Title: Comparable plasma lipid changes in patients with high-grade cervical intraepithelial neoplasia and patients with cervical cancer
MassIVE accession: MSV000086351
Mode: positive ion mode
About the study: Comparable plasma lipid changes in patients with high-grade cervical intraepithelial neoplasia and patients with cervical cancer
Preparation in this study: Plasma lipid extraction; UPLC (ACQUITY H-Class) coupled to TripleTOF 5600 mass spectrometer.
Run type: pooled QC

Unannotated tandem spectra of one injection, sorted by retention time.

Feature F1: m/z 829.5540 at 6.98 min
{"productMz": [829.4814,829.5302,829.5424,829.5505,829.5627,829.5709,829.5831,829.5912,829.6035,829.6320,829.6442,829.6930,829.7418,829.7988],
 "intensity": [16,36,100,56,64,48,40,20,20,8,16,8,4,4]}

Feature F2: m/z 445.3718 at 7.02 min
{"productMz": [59.0620,341.0233,428.3773,445.3690,445.3749],
 "intensity": [20,20,27,100,73]}

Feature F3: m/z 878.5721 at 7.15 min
{"productMz": [118.1093,878.5661,878.5787],
 "intensity": [6,100,70]}

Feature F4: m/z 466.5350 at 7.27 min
{"productMz": [64.9837,74.0995,346.0096,362.9185,363.0665,378.9095,406.2304,449.3437,466.5346],
 "intensity": [5,5,5,5,5,5,10,16,100]}

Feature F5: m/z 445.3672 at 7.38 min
{"productMz": [59.0611,59.0655,289.2844,307.2960,341.0208,429.0970,445.3660],
 "intensity": [12,15,12,15,9,9,100]}

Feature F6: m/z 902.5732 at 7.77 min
{"productMz": [625.4895,625.5001,625.5178,625.5284,885.5189,885.5399,885.5483,902.5651,902.5735,902.5820],
 "intensity": [34,64,88,44,39,49,39,100,80,75]}

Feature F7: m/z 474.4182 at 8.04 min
{"productMz": [59.0601,59.0655,416.3503,416.3589,416.3647,416.3705],
 "intensity": [25,25,58,100,67,58]}

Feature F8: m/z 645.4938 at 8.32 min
{"productMz": [59.0591,59.0634,645.4862,645.5005],
 "intensity": [5,10,100,85]}

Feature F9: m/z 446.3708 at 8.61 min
{"productMz": [289.2892,290.2897,307.2836,307.3034,308.2924,320.2267,418.3710,428.3627,430.0721,446.3684,446.3773],
 "intensity": [5,8,5,5,8,5,8,8,5,100,91]}

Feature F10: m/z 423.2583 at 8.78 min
{"productMz": [367.1867,367.2029,368.1891,368.2108,423.2553,423.2640],
 "intensity": [28,39,22,17,55,100]}

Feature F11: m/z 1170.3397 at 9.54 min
{"productMz": [1161.8486,1170.3257,1170.3402,1170.3546],
 "intensity": [9,83,100,53]}

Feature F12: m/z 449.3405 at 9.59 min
{"productMz": [59.0656,59.0711,295.1371,362.2330,397.1892,398.7507,449.3355,449.3415],
 "intensity": [36,10,3,3,3,3,100,67]}

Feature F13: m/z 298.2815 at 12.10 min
{"productMz": [55.0618,248.2397,248.2508,265.2484,266.2503,266.2572,266.2664,281.1502,281.1668,281.2024,281.2426,298.2807,298.2856],
 "intensity": [7,26,15,7,22,18,11,4,7,7,7,100,63]}

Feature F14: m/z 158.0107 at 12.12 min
{"productMz": [54.9884,97.9943,98.9758,98.9786,98.9828,113.9847,116.9467,139.9987,158.0099],
 "intensity": [4,9,100,53,26,4,4,7,90]}

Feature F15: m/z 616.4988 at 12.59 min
{"productMz": [102.1236,255.2564,510.3043,554.8975,556.4261,556.8895,557.0262,564.2590,572.8295,616.4999,616.5070],
 "intensity": [5,5,5,5,5,5,5,5,5,100,84]}

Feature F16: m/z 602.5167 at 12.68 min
{"productMz": [88.1136,133.0865,405.9879,472.2031,496.9458,500.9001,507.1426,515.0289,539.9619,540.8651,541.3943,602.5121,602.5190],
 "intensity": [6,6,6,6,6,6,6,6,6,6,6,100,50]}

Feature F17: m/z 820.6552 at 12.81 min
{"productMz": [762.5609,762.5843,762.5999,762.6077,762.6194,762.6272,820.6491,820.6613],
 "intensity": [16,51,55,51,31,27,100,80]}

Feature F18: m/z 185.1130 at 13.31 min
{"productMz": [55.0566,84.0038,84.0789,100.1135,126.0878,144.0552,185.1098,185.1137],
 "intensity": [3,7,7,7,7,7,52,100]}

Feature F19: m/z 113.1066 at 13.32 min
{"productMz": [67.0674,69.0313,69.0395,70.0788,71.0497,84.0763,84.9960,85.0833,95.0558,113.1027,113.1057,113.1087],
 "intensity": [5,10,10,5,5,5,5,5,10,100,92,81]}

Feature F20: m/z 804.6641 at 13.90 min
{"productMz": [804.4789,804.4950,804.5030,804.5631,804.5711,804.5831,804.5952,804.6072,804.6232,804.6432,804.6633,804.6753,804.6873,804.6993],
 "intensity": [32,32,27,32,32,27,49,49,33,78,100,49,28,38]}

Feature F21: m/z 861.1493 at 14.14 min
{"productMz": [831.1207,861.1379,861.1544],
 "intensity": [8,83,100]}

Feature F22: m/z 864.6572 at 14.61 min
{"productMz": [837.6719,847.7371,864.6500,864.6583,864.6666],
 "intensity": [9,9,69,69,100]}

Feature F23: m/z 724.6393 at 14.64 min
{"productMz": [369.3497,370.3496,371.3754,724.6325,724.6477],
 "intensity": [13,9,9,100,96]}

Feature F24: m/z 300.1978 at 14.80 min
{"productMz": [59.0731,89.0591,133.0816,133.0914,177.1087,195.1317,283.1629,283.1677,283.1724,283.1796,283.8100,285.0658,300.1971,300.2020],
 "intensity": [5,10,10,10,10,10,25,60,100,85,5,5,60,55]}

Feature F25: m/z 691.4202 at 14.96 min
{"productMz": [301.1356,413.2577,413.2634,413.2749,691.4138,691.4213,691.4287],
 "intensity": [16,47,42,26,47,100,74]}

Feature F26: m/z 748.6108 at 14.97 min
{"productMz": [385.2643,688.5849,748.6111],
 "intensity": [6,12,100]}

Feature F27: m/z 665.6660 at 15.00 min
{"productMz": [647.6081,647.6261,647.6404,647.6476,647.6584,647.6693,647.6836,665.6632],
 "intensity": [12,35,81,100,94,62,29,77]}

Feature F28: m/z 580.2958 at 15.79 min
{"productMz": [301.1329,301.1378,302.1365,302.1439,302.1512,302.1586,580.2896,580.2997],
 "intensity": [38,53,32,44,53,15,100,47]}

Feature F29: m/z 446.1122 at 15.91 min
{"productMz": [59.0625,59.0668,84.0892,88.1178,143.0868,168.1344,186.1126,301.1432,342.0058,343.9237],
 "intensity": [100,100,20,20,20,20,20,39,39,39]}

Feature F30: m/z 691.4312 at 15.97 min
{"productMz": [301.1328,301.1426,413.2485,413.2543,413.2629,413.2686,413.2744,691.4276,691.4350],
 "intensity": [35,47,35,59,100,76,94,82,53]}

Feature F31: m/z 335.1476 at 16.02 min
{"productMz": [149.0198,201.0876,217.0002,217.0793,289.1355,317.1296,335.1471,335.1523],
 "intensity": [9,22,9,9,9,9,100,70]}

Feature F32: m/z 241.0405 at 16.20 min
{"productMz": [139.9939,139.9972,163.9941,181.0188,181.0245,181.0302,182.9878,182.9917,241.0427],
 "intensity": [35,40,25,75,100,45,20,25,80]}

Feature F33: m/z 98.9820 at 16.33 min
{"productMz": [54.9852,54.9936,54.9978,57.0397,58.0666,58.0752,71.0604,80.9690,80.9728,81.0415,83.0031,98.9801],
 "intensity": [27,42,14,14,14,14,14,14,29,14,14,100]}

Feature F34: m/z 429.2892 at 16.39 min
{"productMz": [59.0625,59.0712,88.1126,429.2940],
 "intensity": [28,28,28,100]}

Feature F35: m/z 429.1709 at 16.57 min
{"productMz": [59.0613],
 "intensity": [100]}

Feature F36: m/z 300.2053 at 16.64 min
{"productMz": [80.9611,89.0656,133.0815,177.1105,242.0480,283.1606,283.1653,283.1701,283.1748,283.2200,283.2367,300.2020,300.2094],
 "intensity": [5,11,11,11,11,28,33,100,78,11,11,78,39]}

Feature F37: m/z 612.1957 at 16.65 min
{"productMz": [611.9484,612.1022,612.1511,612.1651,612.1756,612.1896,612.1965,612.2105,612.3574,612.4168,612.4868,612.4937,612.5042,612.5287],
 "intensity": [10,16,36,95,85,100,74,26,16,10,26,31,26,16]}

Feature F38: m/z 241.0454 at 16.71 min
{"productMz": [139.9971,140.0005,163.9940,180.9769,181.0206,182.9877,241.0427,241.0471],
 "intensity": [22,19,13,19,74,19,100,68]}

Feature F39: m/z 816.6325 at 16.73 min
{"productMz": [184.0750,654.9917,816.6230,816.6392],
 "intensity": [5,10,53,100]}

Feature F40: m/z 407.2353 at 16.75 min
{"productMz": [59.0612,59.0688,407.2311,407.2397],
 "intensity": [16,11,66,100]}

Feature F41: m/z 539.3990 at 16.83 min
{"productMz": [539.1063,539.1457,539.1555,539.1620,539.1719,539.3032,539.3458,539.3622,539.3688,539.3754,539.3852,539.3950,539.4081,539.4968],
 "intensity": [21,58,79,100,95,32,37,53,37,47,53,85,53,21]}

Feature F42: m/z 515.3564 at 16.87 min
{"productMz": [143.0189,329.2120,329.2197,457.2829,457.2920,457.3011,457.3071,515.3510,515.3574],
 "intensity": [23,32,32,37,73,100,100,63,63]}

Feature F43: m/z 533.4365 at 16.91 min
{"productMz": [329.2251,516.3878,516.3975,516.4039,516.4135,516.4199,516.4263,516.4360,533.4337,533.4402],
 "intensity": [10,14,28,62,55,66,59,21,100,45]}

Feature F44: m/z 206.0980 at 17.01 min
{"productMz": [57.0696,146.9197,149.0147,149.0181,149.0216,149.0285,149.0319,150.0184,150.0254,150.0288],
 "intensity": [4,8,8,15,31,27,12,27,100,73]}

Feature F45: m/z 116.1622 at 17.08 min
{"productMz": [72.0835,74.0983],
 "intensity": [5,100]}

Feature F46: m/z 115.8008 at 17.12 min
{"productMz": [72.0836,74.0984],
 "intensity": [5,100]}

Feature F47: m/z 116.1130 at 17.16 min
{"productMz": [72.0834,74.0993],
 "intensity": [6,100]}

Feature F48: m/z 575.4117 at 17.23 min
{"productMz": [59.0645,575.4075,575.4142],
 "intensity": [31,94,100]}

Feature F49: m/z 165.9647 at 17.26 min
{"productMz": [80.9498,121.9744,124.9399,124.9683,149.1284,165.9628,165.9665],
 "intensity": [31,26,22,22,26,100,78]}

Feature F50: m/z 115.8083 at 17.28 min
{"productMz": [72.0799,72.0859,74.0995],
 "intensity": [5,4,100]}

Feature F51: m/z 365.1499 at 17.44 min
{"productMz": [58.8919,304.8916,320.9789,365.1459,365.1540],
 "intensity": [8,16,16,91,100]}

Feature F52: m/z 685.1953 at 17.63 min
{"productMz": [684.9995,685.1585,685.1659,685.1733,685.1807,685.1918,685.1992,685.2288,685.4137,685.4655,685.5395,685.5505,685.5580,685.5728],
 "intensity": [16,25,29,41,54,100,79,33,16,16,16,25,21,25]}

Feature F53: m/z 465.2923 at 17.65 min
{"productMz": [181.0242,186.9961,301.1453,405.2259,405.2401,407.2336,420.9938,448.1078,465.2906,465.2967],
 "intensity": [21,10,16,16,16,10,10,21,63,100]}

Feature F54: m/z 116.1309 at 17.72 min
{"productMz": [72.0821,74.0980],
 "intensity": [6,100]}

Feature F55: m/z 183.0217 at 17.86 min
{"productMz": [124.9667,124.9714,141.9917,141.9967,142.0338,165.9938,166.0010,183.0181,183.0219],
 "intensity": [55,52,52,100,18,26,22,74,59]}

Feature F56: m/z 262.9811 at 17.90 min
{"productMz": [104.9905,104.9949,105.0311,132.1348,180.9768,262.9801,262.9847],
 "intensity": [10,24,7,10,17,52,100]}

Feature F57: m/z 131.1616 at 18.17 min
{"productMz": [57.0717,58.0730,58.0751,58.0837,59.0569,60.0458,60.0491,73.0704,74.0958,131.1589,131.1605,131.1621,131.1638,131.1654],
 "intensity": [5,5,5,5,5,5,5,11,11,55,100,50,55,72]}

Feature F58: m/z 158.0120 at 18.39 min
{"productMz": [54.9913,85.9388,97.9968,98.9727,98.9770,98.9798,98.9826,99.9831,140.0019,158.0116],
 "intensity": [6,6,6,100,50,40,27,4,6,89]}

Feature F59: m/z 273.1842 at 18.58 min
{"productMz": [59.0589,59.0655,215.1391,231.1280,256.2299,273.1832,273.1879],
 "intensity": [14,56,28,28,28,100,72]}

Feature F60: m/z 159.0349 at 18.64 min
{"productMz": [54.9863,54.9937,98.9730,98.9758,99.0095,99.9791,159.0329],
 "intensity": [5,10,48,100,10,10,21]}

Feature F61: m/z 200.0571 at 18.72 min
{"productMz": [98.9729,98.9757,98.9786,98.9856,139.9988,140.0038,158.9919,158.9973,159.0276,159.0311,159.0347,200.0534],
 "intensity": [28,100,67,33,67,45,22,28,17,17,33,39]}

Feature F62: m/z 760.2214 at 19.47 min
{"productMz": [654.7608,716.7710,760.2186,760.2264],
 "intensity": [26,26,100,52]}

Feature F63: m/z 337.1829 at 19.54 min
{"productMz": [59.0613,59.0667,59.0743,254.1497],
 "intensity": [100,75,25,33]}

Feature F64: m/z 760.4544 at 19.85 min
{"productMz": [654.7725,698.7189,716.8362,738.2496,738.7680,738.8679,739.0829,742.7866,760.4534,760.4612],
 "intensity": [13,13,13,6,6,6,6,6,100,57]}
